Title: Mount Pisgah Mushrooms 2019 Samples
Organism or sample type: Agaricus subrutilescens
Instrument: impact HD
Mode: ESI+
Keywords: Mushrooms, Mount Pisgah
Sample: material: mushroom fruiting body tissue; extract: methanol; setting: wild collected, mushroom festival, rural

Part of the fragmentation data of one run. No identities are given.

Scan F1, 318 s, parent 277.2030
67.0190:3
79.0222:6
81.0025:3
81.0380:7
91.0237:12
93.0398:9
95.0184:4
95.0557:9
105.0415:11
107.0566:3
109.0713:3
119.0592:11
121.0026:4
121.0743:4
129.0446:3
133.0763:9
135.0933:4
145.0782:3
147.0928:14
149.0000:100
149.1096:3
150.0041:7
161.1107:5
163.1266:2
165.1069:2
173.1082:2
231.1934:5
277.2040:9

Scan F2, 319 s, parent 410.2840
70.0323:28
81.0373:40
84.0135:30
93.0402:30
109.0717:25
119.0578:22
130.0240:64
135.0899:24
145.0772:28
147.0936:35
148.0371:28
155.0641:27
157.0793:23
159.0964:31
161.1091:34
171.0982:39
183.0953:34
192.1554:100
193.1624:27
195.0972:26
197.1148:26
241.1810:23
253.1444:30
313.2617:26
323.2300:24
390.2840:39
391.2905:23
393.3068:43

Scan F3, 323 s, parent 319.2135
93.0404:4
95.0556:5
105.0413:7
107.0567:8
109.0737:9
111.0534:5
121.0744:11
123.0536:9
123.0903:6
135.0556:20
145.0768:8
149.0728:7
155.0627:4
157.0783:4
159.0955:8
161.0725:4
171.0946:5
173.1109:5
175.0525:4
175.0918:6
177.1058:9
179.1235:8
191.1609:6
197.1143:5
211.1314:5
265.1626:4
317.1970:14
319.2133:100

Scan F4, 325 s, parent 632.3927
95.0547:4
109.0733:16
119.0594:3
123.0907:4
137.1066:3
147.0927:3
155.0840:12
171.0969:3
173.0965:4
180.1175:3
229.1294:3
253.1819:3
263.2233:8
269.1757:3
299.1871:4
306.2692:3
313.1699:4
315.1835:6
316.1833:3
317.1996:8
319.2156:4
335.2073:5
337.2657:4
352.1412:3
491.3698:100
492.3730:34
493.3749:8
614.3807:4

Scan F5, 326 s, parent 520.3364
86.0651:3
104.0784:19
109.0738:1
121.0737:1
124.9737:5
133.0767:1
184.0533:100
185.0556:4
258.0954:3
337.2643:6
341.2953:2
397.2140:1
502.3261:3
506.3588:2
517.3560:1
518.3386:1
520.3364:6

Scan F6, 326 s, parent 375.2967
69.0366:9
83.0555:6
155.0627:6
157.0784:37
181.0806:6
182.0874:6
183.0971:12
193.0828:8
194.0878:9
195.0976:34
196.1032:8
197.1141:14
207.0994:16
208.1068:14
209.1141:36
210.1203:11
211.1302:17
221.1153:14
222.1220:14
223.1315:35
234.1257:16
235.1322:54
236.1384:13
249.1488:91
250.1566:73
251.1636:46
252.1646:6
375.2963:100

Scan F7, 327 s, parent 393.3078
69.0360:9
83.0544:11
157.0787:49
159.0935:9
175.0906:12
181.0818:9
183.0962:11
195.0980:31
197.1129:17
207.0982:19
208.1066:17
209.1144:34
210.1195:13
211.1304:19
221.1154:18
222.1232:15
223.1319:37
234.1246:20
235.1320:62
236.1372:17
249.1488:100
250.1555:78
251.1633:57
252.1667:10
267.1619:12
291.1976:11
375.2961:90
376.2997:24

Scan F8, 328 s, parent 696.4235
86.0656:7
109.0736:5
146.9584:26
173.1128:3
184.0538:4
249.1322:5
253.1810:5
263.2217:5
277.2011:3
299.1859:3
337.2656:5
359.2104:3
366.2874:4
369.1985:4
371.2105:4
375.2052:4
491.3696:8
513.3521:100
514.3548:36
515.3557:8
599.5018:21
600.5089:9
637.3473:37
638.3517:14
639.3479:4
693.4333:12
694.4277:8
696.4224:22

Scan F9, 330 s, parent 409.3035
105.0416:45
121.0740:41
131.0603:55
133.0766:51
143.0611:37
145.0775:83
147.0930:47
157.0791:80
159.0945:52
169.0805:48
171.0953:39
183.0967:77
185.1125:48
195.0981:55
197.1138:77
199.1294:35
209.1138:40
211.1299:45
223.1307:70
237.1479:50
238.1556:41
239.1624:44
256.1666:40
265.1452:34
351.1827:52
363.2977:64
391.2915:93
409.3040:100

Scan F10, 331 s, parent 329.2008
109.0733:2
117.0429:2
129.0446:2
131.0605:2
143.0613:2
145.0410:4
147.0566:3
149.0728:3
157.0424:5
159.0947:2
171.0591:22
172.0640:3
173.0742:2
187.0920:100
188.0956:13
189.1055:2
199.0928:12
200.0970:2
209.1148:4
213.1098:25
214.1138:3
226.1185:2
227.1262:12
228.1298:2
251.1638:1
269.1762:6
271.1922:5
329.2005:2

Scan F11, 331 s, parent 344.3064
60.0108:3
85.0698:1
88.0087:8
106.0217:16
117.0418:1
131.0602:2
143.0612:1
145.0415:2
157.0419:2
159.0945:1
171.0591:11
172.0638:1
173.0759:2
187.0920:100
188.0951:7
199.0936:8
209.1122:2
213.1103:17
226.1194:1
227.1263:11
228.1309:1
251.1628:2
269.1768:14
270.1793:2
283.2491:2
329.2001:11
330.2037:1
344.3073:2

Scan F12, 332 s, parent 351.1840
95.0571:7
107.0569:14
109.0749:5
119.0606:5
121.0744:10
135.0933:8
143.0641:8
145.0760:5
147.0946:10
149.1112:6
151.0912:6
156.0684:7
159.0952:10
162.1158:6
182.0860:5
184.0974:6
187.0950:5
188.0954:5
193.1034:7
199.1281:6
215.1283:5
254.1814:6
255.1959:13
256.2012:7
319.2090:5
333.3146:11
349.1747:6
351.1836:100

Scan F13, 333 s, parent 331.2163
107.0580:5
109.0733:17
121.0754:11
131.0602:5
145.0773:6
147.0575:5
147.0931:5
149.0728:40
159.0941:6
161.0752:5
163.0897:7
171.0596:13
171.0954:5
175.0905:36
187.0918:43
188.0962:6
189.1077:25
197.1117:7
199.0923:5
201.1096:12
213.1102:12
215.1244:6
227.1250:8
243.1977:5
253.1798:18
271.1920:100
272.1961:16
331.2163:48

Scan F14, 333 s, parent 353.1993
81.0378:6
93.0401:6
95.0535:4
117.0424:3
121.0751:12
122.0780:3
123.0945:3
131.0590:4
145.0767:4
147.0937:11
148.0980:7
157.0835:3
159.0953:8
160.0999:3
163.0516:3
174.1184:3
186.1172:3
187.1278:3
199.1272:6
200.1349:4
227.1595:3
255.2000:11
256.1994:24
257.1998:4
333.3181:3
337.2017:3
350.2634:3
353.1980:100

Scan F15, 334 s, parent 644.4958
89.0288:23
133.0613:39
145.0771:22
187.0928:41
253.1806:20
255.1957:26
269.1754:24
271.1898:26
277.2054:22
301.2044:21
313.2047:23
315.1843:100
317.1995:38
319.2135:65
329.2011:20
331.1809:30
331.2157:29
333.1937:43
335.2105:27
349.1927:29
351.2046:69
352.2068:19
355.2155:75
543.3668:27
547.3892:21
625.4096:22
627.4224:30
641.3722:25

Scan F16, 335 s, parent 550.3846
86.0657:4
104.0785:23
105.0415:1
105.0798:2
107.0570:2
121.0752:2
123.0895:2
124.9734:5
133.0760:2
135.0928:3
163.0901:1
171.0946:2
184.0535:100
185.0581:5
185.1117:2
202.0906:2
203.1234:2
237.1523:1
258.0978:3
301.2070:2
367.3084:3
507.3018:2
532.3698:5
533.3710:3
534.3990:2
547.3621:7
548.3613:4
550.3858:20

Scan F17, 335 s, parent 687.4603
123.0174:10
173.1125:12
184.0527:16
189.1084:10
234.1327:13
235.1177:31
253.1277:14
255.1934:9
271.1909:8
297.1742:8
299.1890:9
301.2036:27
309.1581:13
315.1853:12
317.2025:14
333.1964:10
337.2659:11
339.1812:10
355.2145:100
356.2177:22
357.1989:14
371.1732:13
375.2034:8
571.3976:27
572.3971:9
589.4180:9
685.3693:16
685.4288:12

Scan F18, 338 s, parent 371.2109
95.0583:1
109.0726:1
119.0585:3
121.0746:2
133.0763:2
159.0919:2
189.1454:1
193.0660:2
197.1108:2
202.1050:2
204.0976:2
205.1019:8
206.1051:2
221.1157:2
227.1240:2
249.1498:1
253.1780:4
310.2691:1
324.3128:2
325.3201:2
326.2375:100
327.2409:27
328.2413:2
343.1792:19
344.1819:4
345.1852:1
353.1953:2
371.2131:20

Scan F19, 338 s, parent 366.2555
81.0375:9
107.0571:14
109.0732:24
121.0740:12
122.0823:24
123.0903:68
124.0939:8
133.0765:18
145.0768:12
147.0937:31
148.0994:9
159.0945:6
163.0900:13
164.0966:11
171.0959:9
173.1135:7
185.1118:6
199.1297:16
207.1197:11
211.1320:6
213.1457:7
231.1216:9
253.1805:7
255.1958:90
256.1988:13
272.1992:35
315.2204:100
316.2238:20

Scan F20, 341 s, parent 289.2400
69.0363:1
79.0226:2
81.0382:3
83.0548:2
93.0398:5
95.0558:12
107.0571:11
109.0732:15
119.0586:2
121.0747:14
123.0902:4
131.0601:1
133.0753:2
135.0921:25
136.0949:3
137.1077:4
145.0781:2
147.0928:2
148.1015:1
149.0735:1
149.1088:16
150.1128:1
159.0938:1
163.1277:2
191.1600:100
192.1639:13
201.1456:2
215.1615:2

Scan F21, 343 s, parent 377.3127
69.0362:5
83.0538:6
93.0401:6
121.0742:7
142.0535:6
155.0636:6
157.0785:100
158.0797:10
159.0943:36
171.0968:10
183.0963:11
195.0978:7
199.1293:6
209.1143:8
211.1295:11
221.1170:6
223.1306:11
225.1452:6
235.1321:13
236.1388:7
237.1457:8
249.1485:14
250.1540:17
251.1631:16
252.1690:11
253.1803:10
375.2954:23
377.3118:44

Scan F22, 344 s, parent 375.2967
69.0368:8
83.0553:9
95.0548:8
157.0783:43
158.0822:9
159.0941:8
169.0780:11
181.0811:7
195.0976:25
196.1033:10
197.1132:13
207.0890:16
208.1079:8
209.1143:28
210.1207:9
211.1292:13
221.1160:12
222.1226:9
223.1305:30
224.1357:10
234.1235:16
235.1319:53
236.1362:19
249.1487:70
250.1555:65
251.1629:43
252.1697:7
375.2972:100

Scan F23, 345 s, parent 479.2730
109.0735:1
133.0753:2
187.0921:2
229.0682:5
251.0327:3
252.0345:3
266.1735:2
307.0971:3
308.1008:4
325.2032:15
326.2063:3
337.2663:3
353.2012:11
354.2051:4
363.1619:2
364.1682:4
371.2113:49
372.2139:12
404.3234:2
405.3319:5
406.3325:2
419.3383:2
434.3580:3
435.3640:2
461.2596:3
477.2817:2
477.3287:2
479.2731:100

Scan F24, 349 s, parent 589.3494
81.0373:4
83.0550:3
95.0565:9
98.9554:4
105.0416:5
109.0729:39
110.0760:4
119.0583:4
123.0899:5
133.0748:4
135.0935:5
137.0730:3
154.9881:13
155.0831:22
161.1103:3
163.1252:4
173.0965:12
191.1594:3
229.1269:18
245.2113:4
263.2214:11
309.0977:3
337.2653:7
491.3692:100
492.3739:35
493.3774:7
587.3523:3
589.3504:4

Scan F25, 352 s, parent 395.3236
69.0358:40
83.0539:42
143.0628:29
155.0625:30
157.0779:63
159.0940:43
169.0803:35
171.0965:37
183.0966:46
185.1126:31
195.0973:34
197.1144:49
199.1289:61
209.1155:37
211.1296:100
213.1447:71
223.1309:39
225.1479:50
237.1489:32
251.1631:58
253.1790:58
269.1767:31
270.1806:29
293.2134:36
307.2318:31
374.3518:31
377.3138:49
395.3203:36

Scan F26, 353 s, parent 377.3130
93.0398:5
95.0557:3
107.0569:7
109.0717:4
121.0746:6
129.0448:3
135.0914:5
142.0537:7
149.1095:13
155.0617:5
157.0787:100
158.0825:13
159.0945:69
160.0987:7
171.0952:10
173.1118:4
183.0967:4
185.1131:4
197.1126:10
199.1298:5
211.1304:7
223.1299:3
225.1474:4
237.1476:6
251.1652:10
252.1711:8
253.1790:8
377.3115:83

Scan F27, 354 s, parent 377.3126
69.0367:4
83.0541:4
93.0402:5
95.0556:6
107.0572:8
121.0748:4
135.0921:4
142.0538:8
143.0605:4
149.1084:12
157.0786:100
158.0823:11
159.0945:50
160.0974:6
171.0955:11
183.0959:7
197.1127:8
209.1151:5
211.1305:8
223.1317:6
237.1482:7
249.1485:4
250.1564:4
251.1633:12
252.1714:11
253.1805:7
375.2964:6
377.3121:69

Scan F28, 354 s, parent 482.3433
93.0400:4
97.9945:5
107.0574:9
109.0726:4
121.0733:4
124.0511:8
133.0764:5
135.0915:13
142.0616:10
154.9865:4
184.0769:15
187.0916:8
202.0892:100
203.0901:12
220.1000:11
223.0464:4
269.1785:4
297.1711:7
315.1829:12
316.1882:4
329.1678:5
355.2145:13
356.2206:4
367.3242:4
479.2705:9
479.3270:17
480.3100:10
480.3449:10

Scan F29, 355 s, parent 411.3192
69.0365:80
93.0402:49
95.0552:55
105.0410:64
121.0747:61
131.0599:71
133.0762:62
145.0784:77
147.0930:60
157.0789:100
159.0943:64
173.0754:84
183.0968:58
185.1125:52
197.1135:79
209.1134:66
223.1313:55
227.1259:53
249.1491:60
251.1633:86
267.1602:58
268.1678:83
269.1759:65
285.1686:91
375.2958:74
393.3066:83
409.3048:80
411.3169:76

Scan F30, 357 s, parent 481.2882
95.0563:1
109.0727:1
133.0760:1
151.0874:1
355.2156:50
356.2191:12
357.2211:2
373.2263:2
461.1947:1
463.2785:1
479.3161:2
481.2882:100

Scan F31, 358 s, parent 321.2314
93.0398:9
95.0553:17
105.0433:6
107.0576:7
109.0357:14
109.0723:7
119.0592:12
121.0746:6
123.0539:28
133.0765:10
135.0550:12
136.0614:4
137.0716:8
147.0926:4
149.1099:6
161.1109:8
165.1063:5
175.1268:5
179.1220:100
180.1259:9
187.0947:5
187.1276:4
193.1380:12
263.1535:4
265.1664:16
303.2176:5
319.2137:8
321.2321:43

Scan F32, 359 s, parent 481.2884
109.0723:3
133.0764:3
135.0581:2
135.0945:3
147.0968:2
173.1101:3
187.0910:8
202.0869:2
209.1104:2
269.1738:2
306.2705:2
315.1823:8
331.1863:2
337.2644:9
338.2666:3
355.2157:40
356.2182:10
357.2242:2
373.2254:3
461.1978:3
463.3166:5
464.2755:2
464.3275:2
478.3234:2
478.3972:2
479.2737:5
479.3101:8
481.2878:100

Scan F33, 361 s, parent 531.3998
121.0367:2
122.0429:1
147.0913:1
151.0490:1
187.0906:1
249.1680:2
250.1756:16
251.1802:2
299.1880:1
305.2012:2
317.1995:2
331.1769:2
347.2462:24
348.2514:5
353.1629:8
354.1635:2
445.3237:100
446.3267:29
447.3271:4
489.3003:2
491.3086:1
493.2870:6
494.2933:1
528.3376:1
529.3132:2
529.3466:2
529.4122:2
531.3999:34

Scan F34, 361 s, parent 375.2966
121.0739:17
145.0772:11
147.0923:12
155.0599:11
157.0790:43
159.0953:13
169.0792:11
183.0993:12
185.0782:15
193.0818:12
195.0973:22
206.0880:11
207.0972:11
209.1143:19
211.1328:15
221.1152:15
223.1313:22
234.1216:19
235.1328:75
236.1380:17
237.1460:10
249.1484:60
250.1572:52
251.1621:37
337.1970:15
373.2845:12
373.3130:15
375.2961:100

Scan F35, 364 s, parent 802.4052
71.0159:3
95.0194:17
96.0226:1
113.0323:96
114.0360:5
135.0168:31
147.0566:1
153.0285:2
161.0736:3
179.0863:3
184.0535:3
189.0708:4
207.0831:7
208.0857:1
225.0948:9
247.0791:93
248.0829:5
359.1377:100
360.1410:7
471.1944:54
472.1977:4
583.2506:25
584.2524:2
695.3054:16
696.3083:2

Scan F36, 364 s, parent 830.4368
67.0187:2
71.0156:5
95.0196:17
113.0324:100
114.0351:8
132.0783:1
158.0934:3
159.0944:1
161.0735:2
165.0698:1
184.0539:32
185.0597:3
189.0707:3
207.0814:8
225.0948:14
235.1152:1
270.1565:2
337.2592:2
371.3366:5
425.2242:3
442.2654:2
575.4996:2
681.4188:1
812.6199:2
814.6198:1
827.5434:3
828.5442:2
830.4401:19

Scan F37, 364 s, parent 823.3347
86.0669:5
124.0152:5
184.0533:51
263.0571:10
267.1947:6
269.2141:5
285.2128:6
375.1111:52
376.1179:12
377.1062:6
401.2379:5
425.2200:5
447.2765:7
467.3101:5
487.1674:64
488.1678:25
489.1733:8
491.3038:6
507.2959:4
599.2274:39
600.2238:7
681.4102:6
711.2801:24
712.2862:8
820.5476:6
821.4785:7
821.5386:9
823.3338:100

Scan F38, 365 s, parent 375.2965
69.0346:6
109.0732:5
155.0618:6
157.0791:28
179.0654:7
181.0789:6
182.0886:7
183.0942:11
193.0823:5
195.0970:16
197.1120:14
207.1001:10
208.1057:15
209.1143:24
210.1213:10
211.1295:13
221.1159:9
222.1214:6
223.1306:20
224.1362:6
234.1261:11
235.1311:39
236.1359:12
237.1455:6
249.1482:58
250.1555:45
251.1625:34
375.2964:100

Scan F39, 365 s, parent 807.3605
135.0172:25
146.9584:11
184.0532:100
185.0555:4
207.9790:7
247.0787:86
248.0803:13
335.2085:5
349.2284:4
359.1376:97
360.1420:23
361.1456:6
471.1951:57
472.1980:18
491.3060:4
583.2517:21
584.2527:10
621.4836:7
622.4879:4
695.3035:15
696.3080:8
709.5491:21
710.5604:9
745.4859:6
804.5577:7
805.4634:6
805.5497:9
807.3575:57

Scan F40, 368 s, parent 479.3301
95.0566:2
109.0727:1
110.0415:1
123.0912:1
124.9100:2
133.0749:1
137.1058:1
147.0947:1
149.0756:1
184.0504:1
187.0910:1
277.1990:1
337.2646:4
338.2676:2
377.2582:41
378.2623:9
379.2676:2
420.3100:1
437.2949:1
461.1989:2
461.2948:1
463.2169:1
476.3161:1
477.2571:1
477.2920:2
477.3252:3
479.3297:100

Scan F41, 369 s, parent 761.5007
81.0375:5
109.0727:10
123.0910:6
149.1091:6
154.9871:6
177.1086:6
184.0530:100
185.0558:8
209.1369:7
263.2231:13
277.2029:9
337.2633:15
443.2325:7
491.3690:89
492.3732:33
493.3746:6
531.4023:13
545.4193:63
546.4210:26
575.5028:41
576.5071:20
577.5087:5
600.5054:15
601.5146:6
613.4821:34
614.4828:15
758.5739:7
759.4446:9

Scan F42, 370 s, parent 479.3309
95.0577:2
105.0410:2
107.0582:3
119.0570:2
121.0760:1
124.9101:2
131.0623:1
135.0915:2
137.1081:2
142.9250:2
161.1102:2
186.1123:1
187.0932:2
263.2229:1
337.2649:10
338.2655:4
377.2582:49
378.2647:11
379.2618:3
435.3128:2
461.1991:7
461.2911:1
461.3347:2
476.3192:1
476.3822:1
477.2979:3
477.3300:5
479.3305:100

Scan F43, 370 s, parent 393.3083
95.0549:16
157.0786:36
183.0955:22
194.0903:22
195.0976:48
197.1131:31
207.0987:19
209.1143:78
210.1181:20
211.1306:38
213.1117:22
215.1241:19
221.1154:54
223.1312:65
227.1262:90
235.1320:33
239.1265:44
241.1429:78
249.1484:82
250.1540:28
251.1641:37
253.1457:15
267.1605:100
268.1627:16
291.1989:27
305.2147:37
375.2951:65
376.2998:22

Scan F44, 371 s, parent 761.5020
109.0735:9
147.0926:6
154.9875:6
175.1259:6
177.1070:5
184.0536:100
209.1365:5
229.1263:6
263.2228:19
277.2027:11
337.2662:13
349.1318:6
443.2378:5
491.3703:90
492.3725:30
531.3990:11
545.4189:58
546.4207:22
575.5017:56
576.5056:23
599.4973:6
600.5082:11
601.5117:8
613.4825:35
614.4874:17
758.5696:6
759.3912:8
759.4452:9

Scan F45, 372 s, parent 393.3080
69.0366:23
95.0555:25
109.0736:27
157.0786:34
183.0976:21
194.0883:23
195.0970:42
197.1142:49
207.0986:23
209.1140:100
211.1300:43
213.1102:24
215.1245:23
221.1153:55
223.1313:79
224.1340:22
227.1254:95
229.1400:20
235.1325:33
237.1479:22
239.1279:36
241.1429:59
249.1488:75
250.1528:25
251.1653:34
267.1595:91
305.2160:32
375.2957:44

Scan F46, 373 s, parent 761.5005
95.0562:5
107.0572:4
109.0727:7
135.0918:4
147.0936:5
184.0534:100
185.0564:4
263.2234:10
277.2043:8
337.2630:11
443.2365:7
491.3691:68
492.3746:21
531.4058:5
545.4178:27
546.4222:12
575.5023:52
576.5039:23
577.5114:5
600.5060:12
601.5120:6
613.4819:29
614.4885:13
615.4871:4
758.4455:4
758.5710:8
759.3848:6
759.4520:7

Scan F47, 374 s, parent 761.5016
109.0725:4
146.9572:3
155.0851:3
184.0532:100
185.0573:7
263.2220:5
277.2042:5
335.2118:4
337.2620:5
441.2168:3
443.2350:8
491.3693:47
492.3726:14
531.3973:3
545.4161:13
546.4188:4
575.5012:17
576.5055:9
583.4733:4
600.5085:4
613.4822:16
614.4839:7
671.5255:5
672.5282:4
758.4334:3
758.5787:8
759.4415:8
759.5721:6

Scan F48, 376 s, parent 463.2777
131.0218:1
355.2155:36
356.2180:8
357.2232:1
373.2281:1
463.2772:100

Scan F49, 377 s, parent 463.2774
131.0212:2
355.2153:36
356.2199:9
357.2207:1
373.2267:1
463.2769:100

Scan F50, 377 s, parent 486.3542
69.0365:4
93.0411:4
95.0566:4
107.0575:6
109.0373:11
109.0712:4
121.0741:4
125.1054:6
131.0592:4
135.0914:8
145.0780:4
147.0943:8
149.1090:46
150.1116:4
163.1270:7
173.0763:5
185.1103:4
191.0871:24
199.1314:5
201.1423:3
219.1932:15
220.1960:4
227.1266:6
231.1204:9
245.1387:15
315.2208:100
316.2236:20
333.2341:4

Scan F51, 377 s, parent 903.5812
123.0923:3
184.0515:9
285.2089:3
301.1743:3
327.1015:3
337.1548:3
337.2615:6
355.2180:6
357.1956:4
435.2809:3
445.2624:4
449.3170:3
451.3181:18
452.3197:4
457.2297:4
463.2775:100
464.2813:25
465.2893:6
466.3966:3
477.3050:3
477.3233:3
479.2152:3
479.3338:4
491.3632:4
900.5588:4
901.5542:9
901.6163:7
903.5836:10
